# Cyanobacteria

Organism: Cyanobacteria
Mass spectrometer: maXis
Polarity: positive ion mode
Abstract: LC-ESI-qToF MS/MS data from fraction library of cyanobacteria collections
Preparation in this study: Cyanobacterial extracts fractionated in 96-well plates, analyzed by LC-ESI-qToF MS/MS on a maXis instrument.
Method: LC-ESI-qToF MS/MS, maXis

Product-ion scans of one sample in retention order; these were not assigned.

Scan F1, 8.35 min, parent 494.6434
226.9483=100 288.9236=95 466.2574=81 408.1786=80 158.9650=77 341.6569=76 441.6928=73 390.8305=68 460.2674=66 121.1012=65 218.8814=65 429.2906=61 430.9211=61 465.4928=58 161.0926=57 148.9544=55 330.8359=55 362.9239=55 206.9290=53 357.1366=53 425.3285=53 442.2368=53 342.1611=51 160.0384=50 405.2284=50 475.2917=50 479.3793=49 356.9185=43 429.1543=39

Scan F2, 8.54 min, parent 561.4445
559.3802=100 288.9198=43 133.0642=34 224.1222=32 131.0859=31 124.0832=30 133.0872=30 215.1992=29 189.1261=28 559.7726=27 99.8721=26 161.8341=26 356.9204=25 377.8269=25 225.1185=24 354.8543=24 536.9497=24 153.0835=23 239.1452=23 393.4014=23 474.0746=23 203.1424=22 295.1766=22 135.0761=22 145.0599=22 183.1145=22 208.0965=22 260.7325=21 441.2843=21 526.3350=21 137.0938=21 271.1510=21 278.1670=21 304.2664=21 362.9195=21 471.1236=20

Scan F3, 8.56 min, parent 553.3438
299.1940=100 411.9193=98 180.9471=88 551.5097=83 182.9364=80 511.1257=78 129.0651=75 342.2352=75 270.1552=72 422.8411=72 441.2961=72 235.1236=71 271.7704=69 222.8929=66 151.0363=65 157.0638=65 387.8815=65 483.0825=65 551.3583=65 186.0861=63 249.1585=63 407.3271=63 463.2030=63 250.1648=62 195.0982=60 210.0993=58 288.9177=57 315.2898=57 492.2599=57 327.1935=55 137.0912=54 362.8582=54 419.1869=54 446.8493=54

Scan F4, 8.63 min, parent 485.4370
426.1992=100 441.2955=100 422.0755=93 392.8556=92 318.6735=85 254.9248=79 296.1374=74 469.8659=74 482.9463=74 425.3162=72 230.1900=71 199.1387=69 219.9753=69 173.9266=67 404.4795=67 437.0702=67 245.0190=66 464.1625=66 351.3973=64 426.6718=64 209.9462=62 291.1477=62 189.9421=59 483.3312=59 159.9654=57 346.8837=57 391.8109=57 448.0486=57

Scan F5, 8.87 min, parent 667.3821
649.2576=100 590.2468=59 563.2629=56 517.2136=53 621.2673=53 650.2693=30 465.1887=30 339.2895=25 518.2292=25 589.2404=24 537.2844=23 651.2728=23 622.2601=22 580.2694=20 665.4735=20 328.1665=18 576.7812=18 607.2365=18 480.2128=18 493.2675=16 564.2606=16 341.1132=16 520.2051=16 591.2421=16 621.9835=16 465.2810=15 567.2607=15 552.4872=15 347.1723=15 493.2126=15 561.2101=15 298.9050=14 351.2808=14 535.2571=14 549.1968=14 176.0596=14

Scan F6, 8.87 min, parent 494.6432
288.9178=100 340.1031=77 447.3166=64 320.2393=57 366.1492=49 284.9160=48 429.2336=48 226.9529=47 339.2777=45 341.7973=45 294.9407=44 311.1650=44 365.8636=43 406.1631=43 242.2821=42 270.3130=41 220.9276=40 474.1477=40 356.9070=36

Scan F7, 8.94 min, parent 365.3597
226.9512=100 131.0721=75 300.2045=68 357.2622=68 227.9557=66 363.1456=65 159.9711=60 91.0554=59 259.2372=56 293.8892=56 341.2280=56 158.9607=54 316.8724=54 336.2315=51

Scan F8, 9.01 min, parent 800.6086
339.1679=100 459.2235=54 614.3701=46 226.9451=31 365.2487=31 364.2457=29 340.1683=28 460.2198=26 251.1629=24 613.3645=24 244.9356=23 298.9226=23 314.8380=23 581.7111=20 135.0021=20 362.9460=19 781.0146=19 709.7676=18 737.8143=18 754.7840=18 301.2000=18 437.1921=18 611.7907=18 369.2104=17 476.1830=17 319.2432=17 362.9195=17 694.4681=17 735.2647=17 734.8492=17 347.1838=16 347.3841=16 365.2856=16 477.2260=16 478.2222=16 561.0588=16

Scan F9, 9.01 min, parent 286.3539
257.2570=100 220.9393=85 269.2175=83 89.9400=81 243.9678=80 284.2985=70 216.9253=69 242.2299=65

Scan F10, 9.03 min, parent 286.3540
220.9351=100 269.3055=58 158.9654=57 270.1391=55 263.9819=53 226.9453=51 246.0519=51 258.3146=49 198.1489=48 151.0854=47 203.1390=47 239.1635=46 284.3303=46 166.0183=45 250.7352=43 223.1547=42 243.9769=41 273.0025=41 242.1585=40 257.2520=40 256.1790=39 284.3010=33

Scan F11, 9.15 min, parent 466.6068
174.0109=100 242.2854=92 135.0528=89 187.0676=79 431.1904=79 464.3905=79 409.2811=74 464.4806=74 338.2995=72 353.1836=70 372.7906=70 354.2729=68 362.9114=66 353.2925=64 330.9143=57

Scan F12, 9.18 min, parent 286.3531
284.2943=100 220.9352=18 243.8809=12 157.1240=11 245.1040=10 158.9430=9 152.0879=9 90.9737=8 201.1612=8 208.1024=8 284.1477=8 236.9405=8 214.2194=8 97.9915=8 169.9966=7

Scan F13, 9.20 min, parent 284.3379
140.1099=100 201.2039=96 261.1318=96 116.0993=94 67.0506=87 102.0925=87 204.8852=85 170.9584=83 188.9924=81 121.9861=78 243.9777=78 265.8942=78 64.8908=76 97.1012=76 265.2469=72 232.8108=70 242.1345=70 267.8809=70 122.8340=69 186.9948=67

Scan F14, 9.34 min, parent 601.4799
199.1141=100 158.9624=82 263.1270=80 532.3754=79 161.1286=77 143.0806=76 555.8055=74 556.7914=73 156.0878=71 207.1159=71 290.2054=71 573.7844=71 352.9038=70 297.2115=68 363.9253=68 229.1562=67 243.1293=67 274.1452=67 121.1038=65 194.9334=65 554.0473=65 160.1195=64 237.1182=64 357.2281=64 209.0942=62 249.1245=62 401.9391=62 412.8216=62 141.0748=61 161.0553=61 168.0868=61 332.2831=61 362.9179=61 486.9981=61 598.8975=59 244.0923=58

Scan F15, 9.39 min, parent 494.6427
226.9485=100 381.3022=43 288.9240=33 425.3579=19 376.1800=18 436.9710=18 362.9247=18 424.8938=18 460.3034=17 403.1242=16 213.1279=16 425.2687=16 373.4519=15 90.9526=15 242.2787=15 285.2184=15 374.8455=15 381.3435=15 469.1593=15 158.9628=15 389.7733=15 481.5046=15 483.2751=15 490.7898=15 391.0987=14 456.9616=14 263.1255=14 357.1446=14 478.4523=14 242.8868=14 427.7997=14 450.7201=14 294.9437=13 353.2883=13 356.8984=13 478.3870=13

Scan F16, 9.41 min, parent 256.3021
238.2478=100 196.1870=57 175.0629=56 155.1070=55 206.0400=52 217.1011=50 234.8920=49 114.1045=48 182.1595=45 188.9837=44 242.1214=44 222.2725=44 154.0182=43 97.0970=42 169.9367=42 245.1193=42 48.9940=41 147.0757=40 231.9787=40 113.0567=38 145.1222=38 200.2051=37 140.1401=36 205.9029=36 235.8910=36 124.0055=35 173.9559=34 82.9735=33 93.0661=33

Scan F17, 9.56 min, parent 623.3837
545.2568=100 546.2614=65 573.2526=38 263.1213=28 621.4365=26 605.2711=25 574.2487=24 475.2082=19 253.1300=18 606.8923=18 548.2667=17 490.2314=16 606.2729=16 565.2700=15 504.2131=14 575.2390=14 604.5508=14 487.2548=14 505.2577=14 564.2764=14 207.1415=14 421.2430=14 474.2739=14 480.8591=14 500.2041=14 535.2612=13 476.2612=13 486.2421=13 535.5208=13 294.9475=12 420.8629=12 503.2440=12 614.8221=12 135.0021=12 225.1274=12 422.2586=12

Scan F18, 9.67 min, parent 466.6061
135.0045=100 163.1433=89 262.9258=87 353.3152=87 464.7903=84 182.8884=82 367.8007=82 343.0759=79 400.2050=75 459.1648=74 464.2584=74 265.9683=70 436.2274=69 442.1755=69 279.8027=67 155.0848=66 242.2848=66 250.2378=66 335.6767=66 431.8154=66 284.8156=62 311.0216=62 270.9807=61 381.2937=61 214.2479=59 352.8925=59 400.9938=59 419.6638=59 435.0268=59 226.9552=44

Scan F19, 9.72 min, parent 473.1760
471.1036=100 172.1165=24 288.0313=15 471.3264=14 473.1700=12 200.9487=12 170.1733=11 208.0695=9 395.1528=8 402.9856=8 251.1457=8 128.1356=8 469.9932=7 75.9858=7 174.1197=7 204.0852=7 173.1178=7 129.1469=7 167.0718=7 396.9511=7 116.0670=6 375.0857=6 397.1693=6

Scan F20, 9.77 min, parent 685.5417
683.9359=100 377.3444=94 482.7520=92 482.8395=89 580.4795=87 642.8472=87 672.6459=87 141.9464=85 657.2386=83 650.4240=79 436.1992=75 555.0935=75 642.2872=75 151.0761=74 486.8672=74 289.0406=72 158.9634=70 548.9675=70 641.3846=70 408.9653=68 463.8820=68 668.6667=68 382.3095=66

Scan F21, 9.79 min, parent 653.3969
465.2306=100 566.2879=84 549.2852=80 522.2865=68 503.2379=55 466.2342=52 575.2655=44 492.2180=43 242.9275=42 421.2337=41 651.2778=40 430.9086=40 635.2809=37 196.0840=32 446.8988=32 235.1165=31 521.2890=30 576.2709=29 594.2648=29 293.2103=28 534.2045=28 158.9584=27 502.2452=27 568.2612=27 634.8119=27 362.9246=26 491.1883=26 537.2520=26 243.9430=25 636.2899=25 577.2785=25 621.3858=25 637.2925=25 258.0718=24 535.2723=24 550.2623=24

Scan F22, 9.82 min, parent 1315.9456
653.2947=100 654.2981=44 655.2976=25 656.3069=10 1147.0833=8 330.8507=7 635.2903=7 1038.1288=7 135.0042=7 1253.6460=6 623.3886=6 226.9475=6 211.1276=6 646.4678=6 973.7970=6 1313.4117=6 879.1555=5 1184.9314=5 1281.5444=5 542.8174=5 549.2682=5 658.4405=5 430.9133=5 645.5977=5 673.1489=5 1026.0374=5 463.2372=5 561.2889=5 663.2859=5 1000.7632=5 1236.9788=5 498.8978=5 636.2859=4

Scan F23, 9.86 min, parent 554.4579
551.6207=100 544.3888=91 297.0889=88 441.3151=88 552.3168=83 552.4431=80 134.0929=74 158.9711=72 181.1060=69 490.5813=68 552.3835=66 254.1357=65 333.0210=63 402.7906=63 488.7799=63 190.9073=62 276.9344=62 431.8085=62 226.9536=60 551.2461=60 551.9005=60 489.0220=58 525.2870=58 534.5605=58 552.9063=58 438.2555=57

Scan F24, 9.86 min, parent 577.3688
549.2834=100 338.2462=68 476.2217=61 447.2117=60 550.2962=60 448.2030=56 270.2809=50 461.2148=49 320.7896=46 492.5583=42 503.2321=41 561.2895=41 433.2034=40 433.2863=40 342.8705=39 474.2472=39 299.0820=37 372.9231=37 460.8224=37 98.9715=36 227.8571=36 522.2642=36 146.1508=35 478.4024=35 437.2311=34 440.8636=34 475.2211=34 504.2489=34 531.2396=34 263.1623=33 459.2472=33 462.2335=33 422.2274=32 463.0598=32 463.8139=32 521.2894=32

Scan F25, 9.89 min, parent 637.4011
559.2677=100 619.2812=81 560.2731=69 587.2602=63 226.9493=47 362.9258=43 430.9143=32 620.2869=31 561.2744=28 486.2397=24 500.2229=24 473.2259=23 588.2745=21 545.2464=21 407.2264=20 637.4050=19 485.2403=19 504.2722=18 634.4225=18 503.2350=18 352.8887=17 579.2861=17 158.9625=17 578.2972=17 634.1461=17 532.2429=16 633.4987=16 635.2853=16 562.2924=15 280.2790=15 550.2921=15 90.9793=15 421.2497=14 495.2505=14 448.1385=14 345.1472=13

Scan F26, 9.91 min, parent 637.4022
559.2693=100 619.2898=52 560.2714=37 587.2647=23 620.2930=16 588.2646=15 545.2529=12 549.2830=10 561.2755=8 503.2413=8 486.2032=7 578.2829=7 459.2172=6 473.2304=6 531.2368=6 605.2721=6 476.2224=6 226.9517=6 407.2222=6 550.2853=5 485.2303=5 422.2416=5 513.2253=5 573.2454=4 515.2408=4 634.1554=4 621.3038=4 472.2173=4 591.2920=4 421.2310=4 635.1519=4 521.2731=3 504.2502=3 500.2142=3 158.9638=3 420.2313=3

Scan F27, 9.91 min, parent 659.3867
599.2645=100 439.1984=67 495.2671=66 585.2447=59 641.2731=53 539.1969=47 601.2751=46 226.9451=44 628.2599=42 627.2561=40 537.2261=39 642.2808=36 615.2861=36 508.2039=32 610.2535=32 486.9010=31 539.2227=31 609.2628=31 521.1966=30 600.2708=30 551.3319=29 577.2933=28 591.5113=28 619.2836=28 158.9667=27 587.2529=27 628.1594=27 526.2012=27 504.0682=26 565.2578=26 569.2553=26 252.8640=25 184.8885=24 356.9118=24 452.2135=24 503.9922=24

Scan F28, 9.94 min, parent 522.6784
184.8858=100 270.3094=95 520.5784=83 185.8936=81 519.3333=77 520.3952=71 223.0350=68 320.8570=67 473.2842=65 193.1289=63 275.0113=63 302.8295=59 457.8160=59 226.9548=57 456.8412=56 455.9441=55 519.8233=53 520.5490=53 333.1129=52 455.1582=52 491.2347=52 278.9066=51 519.3832=51 519.2744=49 481.2632=47

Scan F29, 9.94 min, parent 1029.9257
685.4308=100 686.4371=50 226.9500=12 688.4545=10 294.9532=9 687.4362=7 367.3044=7 686.3123=7 958.6866=6 478.7602=6 252.8757=6 362.9218=6 618.7049=6 755.8312=6 923.3368=6 184.8929=5 506.5584=5 830.8764=5 509.8024=5 615.1652=5 779.1048=5 644.2265=5 683.3226=5 622.6967=5 494.5529=5 686.6408=5 158.9661=5 645.7278=5 717.1918=5 864.7368=5 424.8930=5 983.5519=5 661.2781=4 437.1651=4 368.3362=4

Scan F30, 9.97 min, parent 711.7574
367.3167=100 368.3199=15 158.9198=11 551.3357=10 158.9639=9 226.9450=9 613.8185=9 226.9041=8 117.9438=8 622.2947=8 198.9448=7 292.9264=7 689.4603=7 198.0475=7 634.8195=6 369.3225=6 394.8145=6 456.8329=6 668.9766=6 234.8272=6 362.0845=6 466.5322=6 368.2574=6 496.2458=6 664.4746=6 444.8689=6 709.4008=5 437.1777=5 495.2715=5

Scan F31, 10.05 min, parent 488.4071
488.4001=100 216.9230=99 201.0165=84 452.7966=72 133.0845=70 477.3397=64 418.8758=62 477.8379=60 336.7595=56 352.8989=56 351.1997=54 158.9625=53 485.1928=53 485.8550=53 288.9072=52 157.9428=51 205.0180=51 226.9518=51 463.2539=51 486.0349=49 485.3441=48 422.2269=47 444.7979=47 431.8099=46 485.2980=46 423.0534=43 473.4191=43

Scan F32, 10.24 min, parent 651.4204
559.2689=100 560.2684=56 633.3052=46 226.9490=32 447.8971=28 561.2781=26 635.3134=24 421.2349=24 423.2144=21 587.2616=21 476.2159=20 549.2822=20 488.2311=19 588.2725=18 374.9116=17 622.2027=16 634.3104=16 578.3126=16 541.2429=15 465.2264=15 474.2393=15 577.3000=15 588.3354=15 198.1378=14 216.9224=14 487.2526=14 556.8192=14 407.2394=14 514.9089=14 608.0551=14 459.2328=13 352.8513=13 647.3854=13 463.2210=13 465.3009=13 608.8848=13

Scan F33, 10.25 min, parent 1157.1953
494.5636=100 495.5667=17 226.9509=13 158.9605=7 495.3051=6 685.4382=6 866.5499=6 340.9924=6 474.9330=6 496.5718=6 497.5717=6 452.9801=5 676.7648=5 455.2025=5 663.7385=5 1134.2931=5 566.1337=5 1132.3433=5 651.9969=5 762.7448=5 966.7683=4 633.3083=4 1062.9155=4 887.7827=4 726.2634=4 242.9244=4 430.9059=4 890.7979=4 541.8497=4 688.4807=4 483.5778=4 691.5026=4 686.4338=3

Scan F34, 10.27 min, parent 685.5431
226.9475=100 264.2726=76 320.8697=66 448.8244=66 561.2980=66 557.5555=64 242.9269=63 619.4636=60 326.8658=59 494.5807=59 252.8825=57 405.1209=57 626.2938=57 683.8857=57 323.2057=56 362.9414=54 550.7150=54 633.4670=54 140.9562=53 464.2528=53 364.7980=50 542.7244=50 620.4102=50 665.4711=50 664.4199=41

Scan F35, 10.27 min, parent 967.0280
494.5624=100 495.5662=36 495.2966=26 496.5701=23 226.9559=20 496.2974=12 832.8296=11 306.1782=10 420.8826=10 749.2750=9 189.1229=9 422.8244=9 673.3604=9 498.8969=9 702.8788=8 825.0018=8 167.8515=8 200.9545=8 492.8691=8 493.5463=8 494.4080=8 498.2258=8 604.2755=8 197.7649=7 307.1820=7 412.9012=7 611.2775=7 837.6557=7 907.2968=7 549.4312=7 830.8434=7 754.6948=7 897.7894=7 306.9030=7 726.3367=7 755.5207=7

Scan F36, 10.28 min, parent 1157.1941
494.5623=100 495.5685=29 685.4237=19 226.9479=17 495.2978=16 497.5685=12 686.4535=12 496.5669=11 494.4258=10 980.7778=8 789.6751=8 979.8181=7 277.1515=7 1081.3365=7 318.1871=7 1083.8774=7 496.0956=6 918.6631=6 1065.1593=6 476.9249=6 1016.8196=6 362.9352=6 566.8713=6 950.3314=6 237.8168=6 1051.7617=6 496.9338=6 498.8961=6 682.4291=6 741.2822=6 494.7046=6 711.2515=6 496.3098=4 501.7849=4

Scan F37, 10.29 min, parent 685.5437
226.9447=100 670.4086=100 683.4739=100 184.8861=95 158.9675=93 210.1192=93 200.9487=91 550.7630=91 243.9421=89 242.9204=78 465.2134=78 537.5753=76 362.9183=75 468.5551=75 511.2553=75 621.3865=75 487.4091=71 103.0191=67 114.0851=67 618.5073=65 673.8711=65 508.5901=64 603.3945=64

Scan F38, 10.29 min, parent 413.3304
410.4652=100 411.3348=72 411.4761=53 157.0610=43 411.3017=43 217.1591=42 301.1339=32

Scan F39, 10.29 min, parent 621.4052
561.2814=100 562.2876=59 563.2939=45 533.2480=44 505.2300=41 593.2729=41 226.9530=34 447.2148=31 593.3144=25 462.0464=24 556.7468=22 109.0981=22 187.0345=21 315.0530=20 291.9394=20 473.2283=20 561.1560=20 617.8837=20 275.1534=19 506.2184=19 271.0813=19 403.7711=19 521.2359=19 297.1520=18 432.2109=18 533.2665=18 474.2420=18 219.1641=17 311.2837=17 339.0130=17 353.2390=17 508.2625=17 594.3001=17 433.2419=17 461.2319=17 493.2487=17

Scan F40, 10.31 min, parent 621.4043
561.2811=100 562.2922=78 593.2648=53 619.4409=52 461.2299=42 533.2467=38 447.2243=34 593.3146=32 352.9012=32 460.2212=30 563.2869=27 430.9015=25 461.4096=25 465.7980=25 505.2210=24 475.2591=24 449.2209=23 487.2710=23 591.9023=23 277.1813=23 491.3944=23 146.1139=22 371.7150=22 546.6636=22 102.0900=21 461.0719=20 491.1950=20 492.2661=20 534.2571=20 232.9220=20 299.0286=19 340.2459=19 385.7831=19 487.2408=19 504.2460=19 145.1028=19
